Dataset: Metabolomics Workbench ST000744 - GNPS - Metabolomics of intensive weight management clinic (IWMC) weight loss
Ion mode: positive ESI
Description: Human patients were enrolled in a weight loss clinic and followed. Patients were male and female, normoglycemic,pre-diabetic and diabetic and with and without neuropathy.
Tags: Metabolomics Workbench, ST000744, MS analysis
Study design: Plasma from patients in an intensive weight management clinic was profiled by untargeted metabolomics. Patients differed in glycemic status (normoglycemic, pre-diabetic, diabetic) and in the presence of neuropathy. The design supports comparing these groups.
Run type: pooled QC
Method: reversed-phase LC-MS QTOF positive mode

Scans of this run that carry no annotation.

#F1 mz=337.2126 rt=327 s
#|mz|Rel. Int.
1|59.0623|100
2|185.0716|1
3|250.2475|2
4|279.0921|12
5|337.2158|68

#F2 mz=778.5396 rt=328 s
#|mz|Rel. Int.
1|184.0730|37
2|281.0512|58
3|283.0481|35
4|341.0184|42
5|343.0161|40
6|355.0703|100
7|356.0715|60
8|357.0684|91
9|371.1015|95
10|372.1027|57
11|373.1001|94
12|429.0882|40
13|431.0866|66
14|445.1196|43
15|447.1194|65
16|505.1036|58
17|743.1960|94
18|778.5382|94

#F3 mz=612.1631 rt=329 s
#|mz|Rel. Int.
1|207.0346|11
2|209.0191|3
3|223.0612|17
4|265.0212|4
5|266.9991|7
6|280.1636|2
7|281.0515|51
8|297.0835|26
9|299.0628|11
10|355.0699|55
11|371.1048|15
12|373.0779|3
13|373.0932|1
14|489.0629|2
15|552.3400|1
16|595.1364|26
17|595.1735|1
18|612.1636|100

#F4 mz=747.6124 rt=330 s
#|mz|Rel. Int.
1|184.0721|35
2|301.1393|4
3|469.3285|2
4|469.3562|2
5|469.3860|2
6|688.4675|1
7|689.5594|100
8|729.5977|3
9|747.6015|66

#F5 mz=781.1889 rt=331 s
#|mz|Rel. Int.
1|184.0731|45
2|185.0749|6
3|357.0700|3
4|358.0733|2
5|373.1057|2
6|374.0967|2
7|432.0886|2
8|448.1136|2
9|746.1874|2
10|746.2191|2
11|779.0637|3
12|781.1980|100

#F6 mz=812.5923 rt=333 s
#|mz|Rel. Int.
1|184.0733|12
2|752.5269|2
3|754.5414|100
4|794.6105|3
5|812.5948|45

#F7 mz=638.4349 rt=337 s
#|mz|Rel. Int.
1|88.1127|12
2|223.0511|3
3|271.2054|2
4|279.1166|3
5|335.1710|4
6|397.0622|2
7|453.1215|4
8|509.1849|21
9|565.2475|17
10|621.3074|100
11|638.4321|74

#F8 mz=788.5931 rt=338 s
#|mz|Rel. Int.
1|184.0722|16
2|730.5386|100
3|788.5939|40

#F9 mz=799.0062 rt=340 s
#|mz|Rel. Int.
1|149.0286|18
2|184.0724|100
3|279.1663|13
4|391.2742|56
5|391.2928|63
6|526.0229|18
7|780.5287|15
8|780.5864|41
9|781.5405|23

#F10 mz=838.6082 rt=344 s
#|mz|Rel. Int.
1|184.0730|11
2|780.5572|100
3|838.6116|27

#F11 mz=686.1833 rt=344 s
#|mz|Rel. Int.
1|149.0233|8
2|167.0291|3
3|184.0723|5
4|207.0295|3
5|223.0683|8
6|267.0025|8
7|279.1617|7
8|281.0537|14
9|297.0843|8
10|355.0702|63
11|371.1035|62
12|373.0921|5
13|391.2862|26
14|429.0939|11
15|506.4857|5
16|669.4484|5
17|669.4769|7
18|686.1818|100

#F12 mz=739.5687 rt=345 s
#|mz|Rel. Int.
1|146.9839|1
2|184.0734|9
3|185.0733|1
4|556.5084|7
5|597.4974|1
6|598.4903|24
7|680.4824|4
8|680.5045|2
9|703.5972|2
10|704.5760|8
11|704.6168|2
12|705.5712|1
13|739.5594|100

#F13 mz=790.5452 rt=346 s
#|mz|Rel. Int.
1|184.0731|70
2|607.4799|5
3|619.4708|3
4|649.4956|5
5|703.5767|100
6|719.4502|6
7|731.4886|7
8|732.5376|13
9|756.5578|8
10|757.5637|4
11|760.5485|4
12|778.5349|19
13|779.5277|7
14|780.5612|7
15|781.5644|18
16|782.5373|4
17|782.5782|12
18|783.5770|9

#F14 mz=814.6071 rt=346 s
#|mz|Rel. Int.
1|184.0732|11
2|756.5573|100
3|814.6006|36

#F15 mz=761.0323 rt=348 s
#|mz|Rel. Int.
1|184.0731|20
2|478.3280|3
3|524.3176|3
4|597.4916|1
5|632.9161|3
6|682.4475|1
7|685.5613|1
8|703.5740|100
9|761.0391|57

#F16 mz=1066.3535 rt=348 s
#|mz|Rel. Int.
1|184.0738|15
2|185.0778|1
3|542.4870|3
4|543.4967|2
5|666.4754|7
6|667.4828|5
7|703.5780|100
8|704.5820|50
9|705.5734|1
10|705.6066|1
11|715.0854|1
12|725.5604|56
13|726.5649|30
14|849.5360|2
15|1066.3521|71

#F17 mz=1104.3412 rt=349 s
#|mz|Rel. Int.
1|184.0716|13
2|542.4792|3
3|666.4820|6
4|667.4795|4
5|703.5776|100
6|704.5599|6
7|704.5872|6
8|725.5585|85
9|726.5464|10
10|726.5792|7
11|727.5499|3
12|778.5414|2
13|779.5311|2
14|780.5672|14
15|802.5267|10
16|802.5728|3
17|803.5397|4
18|1104.3307|70

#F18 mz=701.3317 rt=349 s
#|mz|Rel. Int.
1|125.0015|5
2|184.0726|100
3|624.4836|8
4|683.5697|26
5|684.4760|3

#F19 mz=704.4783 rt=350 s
#|mz|Rel. Int.
1|86.0975|3
2|104.1074|1
3|124.9997|8
4|166.0621|1
5|184.0727|100
6|185.0752|48
7|503.5015|1
8|627.4940|1
9|686.5693|18
10|702.3348|8

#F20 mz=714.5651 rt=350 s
#|mz|Rel. Int.
1|184.0729|30
2|337.2831|1
3|502.5073|4
4|542.4885|14
5|573.4872|83
6|666.4849|26
7|667.4930|2
8|685.5323|1
9|703.5737|100
10|704.5782|7

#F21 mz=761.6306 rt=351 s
#|mz|Rel. Int.
1|184.0723|21
2|703.5752|100

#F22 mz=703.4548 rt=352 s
#|mz|Rel. Int.
1|86.0974|3
2|104.1075|1
3|124.9996|7
4|166.0623|2
5|184.0725|100
6|184.9620|1
7|264.2687|1
8|502.4998|1
9|626.4915|1
10|685.5663|17
11|701.3358|8

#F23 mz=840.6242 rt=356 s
#|mz|Rel. Int.
1|184.0728|11
2|782.5707|100
3|840.6225|25

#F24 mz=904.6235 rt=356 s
#|mz|Rel. Int.
1|341.3059|6
2|627.5359|100
3|887.5671|18

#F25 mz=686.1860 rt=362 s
#|mz|Rel. Int.
1|149.0228|1
2|207.0312|6
3|223.0639|12
4|265.0227|2
5|266.9990|9
6|279.1652|2
7|281.0497|28
8|297.0814|9
9|341.0196|5
10|355.0706|78
11|371.1017|57
12|373.0792|4
13|391.2874|5
14|429.0881|13
15|447.0896|1
16|447.1134|1
17|669.1641|3
18|686.1844|100

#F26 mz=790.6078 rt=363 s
#|mz|Rel. Int.
1|184.0722|14
2|369.3523|6
3|404.3882|3
4|649.5181|4
5|732.5560|100
6|790.5990|37

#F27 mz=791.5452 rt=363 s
#|mz|Rel. Int.
1|184.0726|13
2|185.0746|2
3|369.3557|3
4|370.3566|3
5|405.3906|1
6|650.5267|5
7|732.5517|7
8|733.5563|100
9|754.5378|5

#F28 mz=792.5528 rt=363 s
#|mz|Rel. Int.
1|184.0721|10
2|185.0746|1
3|369.3569|1
4|603.5358|21
5|609.4850|4
6|651.5262|3
7|705.5863|1
8|733.4512|2
9|733.4886|3
10|733.5576|7
11|734.5609|45
12|754.5356|2
13|755.5373|4
14|756.5508|3
15|775.5226|1
16|775.5501|3
17|790.0328|2
18|792.5601|100

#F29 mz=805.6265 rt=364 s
#|mz|Rel. Int.
1|124.9991|1
2|184.0727|42
3|600.5140|1
4|621.4777|1
5|622.4944|4
6|745.4830|1
7|746.4794|5
8|769.4794|1
9|782.5743|3
10|783.5847|1
11|787.6229|1
12|803.9753|1
13|804.0076|1
14|805.6155|100

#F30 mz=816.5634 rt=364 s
#|mz|Rel. Int.
1|184.0732|37
2|185.0772|3
3|627.5383|7
4|633.4980|1
5|733.5674|2
6|758.5508|2
7|758.5787|4
8|799.5452|1
9|804.5330|1
10|804.5644|3
11|805.0037|1
12|806.0118|1
13|806.5704|53
14|807.5721|100
15|808.5805|90
16|809.5862|40

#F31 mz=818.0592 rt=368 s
#|mz|Rel. Int.
1|184.0726|25
2|185.0788|2
3|355.0792|2
4|356.0763|3
5|757.1444|3
6|758.5853|8
7|759.5760|100
8|760.5805|9
9|769.4604|2
10|770.4825|5
11|771.4736|3
12|788.0298|2
13|804.5502|3
14|806.5595|11
15|806.5946|5
16|807.5435|4
17|807.5743|15
18|818.0639|4

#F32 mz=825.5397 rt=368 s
#|mz|Rel. Int.
1|184.0738|36
2|185.0793|6
3|478.3320|10
4|478.3510|11
5|550.3336|16
6|642.4985|32
7|642.5288|14
8|652.5604|7
9|697.4156|20
10|766.4978|26
11|766.5377|38
12|767.5533|29
13|767.5803|85
14|767.6144|13
15|783.5578|5
16|783.5776|8
17|808.5717|13
18|825.5365|100

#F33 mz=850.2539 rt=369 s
#|mz|Rel. Int.
1|207.0338|1
2|221.0838|1
3|223.0642|3
4|267.0001|4
5|281.0510|10
6|297.0819|4
7|341.0180|10
8|355.0714|39
9|371.1021|30
10|415.0402|2
11|429.0891|14
12|445.1193|20
13|463.1309|1
14|503.1086|6
15|519.1406|4
16|577.1304|3
17|815.2122|17
18|850.2542|100

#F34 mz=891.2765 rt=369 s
#|mz|Rel. Int.
1|59.0624|4
2|184.0719|7
3|631.5513|11
4|631.5721|3
5|759.5553|4
6|806.5645|8
7|832.5696|5
8|832.5843|2
9|832.6082|11
10|833.5921|100
11|833.6489|2
12|873.6944|5
13|891.2739|27

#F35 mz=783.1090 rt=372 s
#|mz|Rel. Int.
1|86.0975|2
2|125.0000|6
3|166.0616|1
4|184.0728|100
5|185.0757|13
6|496.3402|2
7|780.0764|2
8|781.0753|3

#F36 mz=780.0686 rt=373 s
#|mz|Rel. Int.
1|146.9801|5
2|184.0732|41
3|185.0781|4
4|478.3266|3
5|575.5074|16
6|597.4842|51
7|721.4790|61
8|758.5693|61
9|759.5741|100
10|760.5719|41
11|780.0731|4

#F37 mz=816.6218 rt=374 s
#|mz|Rel. Int.
1|184.0718|13
2|758.5723|100
3|816.6199|25

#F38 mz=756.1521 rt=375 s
#|mz|Rel. Int.
1|184.0731|100
2|185.0776|6
3|738.6035|4
4|754.1754|5

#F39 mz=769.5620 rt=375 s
#|mz|Rel. Int.
1|146.9798|1
2|184.0726|25
3|185.0783|2
4|478.3349|1
5|502.3304|2
6|575.4988|2
7|579.5306|2
8|580.5359|17
9|597.4856|11
10|721.4783|14
11|722.4829|1
12|752.5661|1
13|758.5682|100
14|759.5720|6
15|760.5897|2
16|761.5720|2
17|762.5841|1

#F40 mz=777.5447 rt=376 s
#|mz|Rel. Int.
1|184.0741|2
2|443.2403|1
3|478.3242|7
4|490.3075|1
5|502.3278|11
6|503.3268|1
7|521.2986|1
8|575.5076|4
9|636.5129|1
10|637.4189|1
11|649.4222|4
12|664.2820|1
13|737.4404|1
14|737.4680|1
15|758.5607|1
16|759.5396|1
17|761.4498|1
18|777.5399|100

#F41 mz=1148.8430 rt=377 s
#|mz|Rel. Int.
1|184.0705|6
2|597.4799|4
3|598.4777|1
4|721.4546|2
5|721.4802|6
6|722.4741|2
7|722.5109|2
8|758.5715|83
9|759.5776|40
10|760.5846|4
11|760.6213|1
12|780.5527|100
13|781.5548|53
14|782.5440|2
15|782.5821|3
16|1020.7184|2
17|1148.8391|65

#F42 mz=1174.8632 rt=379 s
#|mz|Rel. Int.
1|184.0711|15
2|746.5768|8
3|747.5089|7
4|758.5643|33
5|759.5679|24
6|760.5532|5
7|780.5513|38
8|781.5532|14
9|781.5797|6
10|782.5698|8
11|784.5870|83
12|785.5887|29
13|805.5440|6
14|806.5647|81
15|807.5677|55
16|808.5854|31
17|1171.1167|4
18|1174.8547|100

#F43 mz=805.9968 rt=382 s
#|mz|Rel. Int.
1|146.9811|5
2|184.0726|79
3|185.0748|4
4|601.5150|8
5|601.5435|3
6|621.4783|2
7|623.5007|43
8|746.4738|3
9|746.5956|2
10|747.4977|58
11|747.5756|44
12|758.5751|3
13|780.5611|2
14|784.5839|71
15|785.5907|100
16|786.5948|29
17|786.6312|2
18|804.0319|4

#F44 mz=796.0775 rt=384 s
#|mz|Rel. Int.
1|124.9981|2
2|146.9807|1
3|184.0726|100
4|185.0771|1
5|601.5287|2
6|613.5209|1
7|623.5021|8
8|624.5065|4
9|747.4927|8
10|748.4927|4
11|748.5207|2
12|784.5851|67
13|785.5896|55
14|786.5968|2
15|790.5801|2
16|794.0475|4
17|796.0737|17

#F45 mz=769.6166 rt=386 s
#|mz|Rel. Int.
1|184.0732|12
2|185.0755|2
3|579.5347|11
4|580.5383|100
5|626.5208|2
6|627.5329|2
7|628.5288|9
8|752.5526|9

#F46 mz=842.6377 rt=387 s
#|mz|Rel. Int.
1|184.0731|10
2|784.5870|100
3|842.6376|22

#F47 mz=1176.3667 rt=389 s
#|mz|Rel. Int.
1|184.0763|12
2|753.5975|8
3|754.5985|14
4|758.5487|5
5|766.5602|21
6|767.5811|13
7|768.5778|11
8|772.5997|10
9|782.5571|9
10|784.5807|65
11|784.6121|15
12|785.5954|19
13|806.5793|12
14|807.5571|9
15|810.6077|11
16|811.5920|7
17|830.6014|5
18|1176.3700|100

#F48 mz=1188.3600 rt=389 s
#|mz|Rel. Int.
1|184.0714|5
2|766.5757|10
3|767.5809|9
4|772.5854|8
5|773.5787|6
6|784.5831|44
7|785.5927|11
8|786.5760|6
9|786.5980|11
10|794.5643|5
11|806.5397|9
12|806.5712|10
13|807.5894|14
14|808.5823|31
15|809.6039|5
16|810.6062|6
17|833.6005|5
18|1188.3599|100

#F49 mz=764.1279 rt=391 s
#|mz|Rel. Int.
1|146.9815|2
2|184.0717|3
3|327.2861|2
4|340.2889|2
5|559.5143|3
6|579.5341|100
7|581.4898|4
8|601.5182|3
9|623.5067|6
10|705.4876|31
11|742.5875|1
12|762.1050|2

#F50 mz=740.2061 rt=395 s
#|mz|Rel. Int.
1|184.0789|6
2|313.2654|9
3|313.2898|3
4|599.4655|2
5|599.5046|100
6|722.5957|11

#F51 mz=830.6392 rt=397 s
#|mz|Rel. Int.
1|184.0722|41
2|185.0779|4
3|483.3692|3
4|647.4916|3
5|647.5229|7
6|743.5816|4
7|760.5873|6
8|771.4780|7
9|771.4973|5
10|771.5325|3
11|772.5834|100
12|772.6546|3
13|800.5428|2

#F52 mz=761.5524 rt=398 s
#|mz|Rel. Int.
1|86.0977|4
2|124.9998|10
3|184.0727|100
4|184.8559|4
5|184.9616|6
6|185.0752|40
7|496.3397|4
8|497.3430|5
9|505.3469|2
10|578.5228|3
11|759.1633|19

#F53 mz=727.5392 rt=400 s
#|mz|Rel. Int.
1|204.1774|1
2|331.2839|1
3|361.2728|4
4|362.2779|10
5|363.2823|12
6|364.2763|9
7|365.2646|6
8|366.2676|4
9|367.2692|3
10|486.2802|1
11|487.2804|1
12|584.5234|1
13|585.4913|1
14|585.5112|1
15|585.5432|1
16|586.5266|19
17|709.5249|1
18|727.5359|100

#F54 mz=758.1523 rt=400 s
#|mz|Rel. Int.
1|86.0972|1
2|124.9992|3
3|184.0730|100
4|185.0757|9
5|740.6162|3
6|756.2086|1

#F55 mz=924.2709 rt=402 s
#|mz|Rel. Int.
1|207.0325|1
2|221.0843|1
3|223.0630|2
4|266.9980|3
5|281.0517|7
6|297.0842|2
7|341.0173|10
8|355.0705|30
9|371.1014|27
10|415.0388|1
11|429.0891|25
12|445.1208|18
13|503.1095|4
14|519.1392|4
15|577.1261|1
16|651.1454|1
17|889.2319|16
18|924.2719|100

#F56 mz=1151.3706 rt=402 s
#|mz|Rel. Int.
1|146.9801|1
2|184.0708|7
3|371.1026|1
4|577.5297|1
5|599.5060|5
6|723.4808|7
7|723.5172|2
8|724.5186|1
9|760.5870|90
10|761.5560|2
11|761.5953|9
12|774.5908|3
13|782.5697|100
14|783.5541|6
15|783.5866|4
16|1151.3605|52

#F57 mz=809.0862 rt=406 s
#|mz|Rel. Int.
1|124.9983|1
2|146.9825|3
3|184.0736|100
4|185.0771|2
5|603.5372|4
6|604.5371|2
7|625.5213|9
8|626.5226|11
9|749.5076|12
10|750.5117|15
11|786.6038|12
12|791.6336|1
13|791.6821|1
14|807.0510|1
15|809.0801|3

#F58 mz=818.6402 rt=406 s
#|mz|Rel. Int.
1|184.0745|71
2|506.3631|3
3|677.5671|2
4|760.5887|100
5|810.5980|32
6|815.9784|3

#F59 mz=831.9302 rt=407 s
#|mz|Rel. Int.
1|146.9810|4
2|184.0733|16
3|341.3109|3
4|489.2346|3
5|627.5210|6
6|627.5471|4
7|648.5634|16
8|649.5162|92
9|772.5657|21
10|773.5129|100
11|773.5942|4
12|786.5972|9
13|786.6226|8
14|810.6064|29
15|811.6047|18
16|812.5986|8
17|829.9339|4
18|829.9769|3

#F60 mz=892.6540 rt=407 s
#|mz|Rel. Int.
1|184.0740|7
2|526.3355|4
3|810.6100|5
4|834.6003|100
5|874.6440|6
6|874.6782|18
7|892.6625|42

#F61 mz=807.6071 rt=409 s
#|mz|Rel. Int.
1|184.0725|50
2|185.0757|4
3|652.5368|1
4|786.5972|100
5|787.6024|87
6|788.5815|1
7|788.6277|2

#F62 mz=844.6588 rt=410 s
#|mz|Rel. Int.
1|184.0726|12
2|786.5999|100

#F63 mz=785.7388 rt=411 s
#|mz|Rel. Int.
1|86.0973|1
2|124.9996|4
3|184.0728|100
4|185.0754|1
5|524.3694|2
6|784.0927|5

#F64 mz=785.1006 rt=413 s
#|mz|Rel. Int.
1|125.0004|3
2|184.0728|100
3|185.0765|10
4|186.0736|2
5|760.5938|2
6|761.6009|2
7|782.5530|2
8|783.5682|2

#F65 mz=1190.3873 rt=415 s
#|mz|Rel. Int.
1|184.0745|7
2|625.5125|3
3|625.5330|2
4|749.5065|10
5|786.5984|76
6|787.6067|18
7|788.6152|4
8|808.5837|100
9|809.5844|11
10|810.6069|1
11|1048.2377|1
12|1190.3777|68

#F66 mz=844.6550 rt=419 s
#|mz|Rel. Int.
1|184.0719|13
2|786.6023|100

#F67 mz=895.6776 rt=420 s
#|mz|Rel. Int.
1|184.0716|16
2|185.0789|3
3|614.5604|1
4|653.5506|1
5|794.5825|3
6|794.6395|1
7|810.5819|4
8|812.6202|91
9|835.5406|1
10|835.6050|2
11|836.6271|8
12|837.6260|100
13|877.6835|15
14|877.7092|6
15|878.6537|2

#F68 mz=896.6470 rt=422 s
#|mz|Rel. Int.
1|184.0724|12
2|796.6218|1
3|812.5914|4
4|813.5627|1
5|813.6266|33
6|836.5646|1
7|837.5969|2
8|837.6301|2
9|837.6536|1
10|838.6247|66
11|878.6881|6
12|893.7878|1
13|896.6581|100

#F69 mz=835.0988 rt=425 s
#|mz|Rel. Int.
1|146.9821|8
2|184.0723|16
3|491.2411|2
4|629.5457|10
5|629.5761|2
6|630.5607|10
7|651.5292|69
8|652.5332|74
9|775.5308|55
10|776.5249|100
11|776.7332|2
12|835.1031|7

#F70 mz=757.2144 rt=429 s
#|mz|Rel. Int.
1|184.0749|100
2|185.0828|9
3|615.5859|16
4|616.5645|42

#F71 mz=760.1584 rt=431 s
#|mz|Rel. Int.
1|86.0969|1
2|125.0000|3
3|184.0735|100
4|185.0762|13
5|741.6300|2
6|742.6281|5
7|758.2172|1

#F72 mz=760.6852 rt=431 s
#|mz|Rel. Int.
1|86.0971|2
2|125.0000|4
3|184.0731|100
4|185.0761|26
5|742.6270|9
6|758.2167|4

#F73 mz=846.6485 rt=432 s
#|mz|Rel. Int.
1|184.0737|15
2|788.6162|100
3|846.6470|68

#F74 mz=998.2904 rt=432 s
#|mz|Rel. Int.
1|221.0824|1
2|223.0627|1
3|266.9984|2
4|281.0500|6
5|297.0837|1
6|341.0186|5
7|355.0698|19
8|371.1014|21
9|415.0377|1
10|429.0901|14
11|445.1196|13
12|503.1063|8
13|519.1415|3
14|593.1602|1
15|725.1637|1
16|947.2195|1
17|963.2479|14
18|998.2913|100
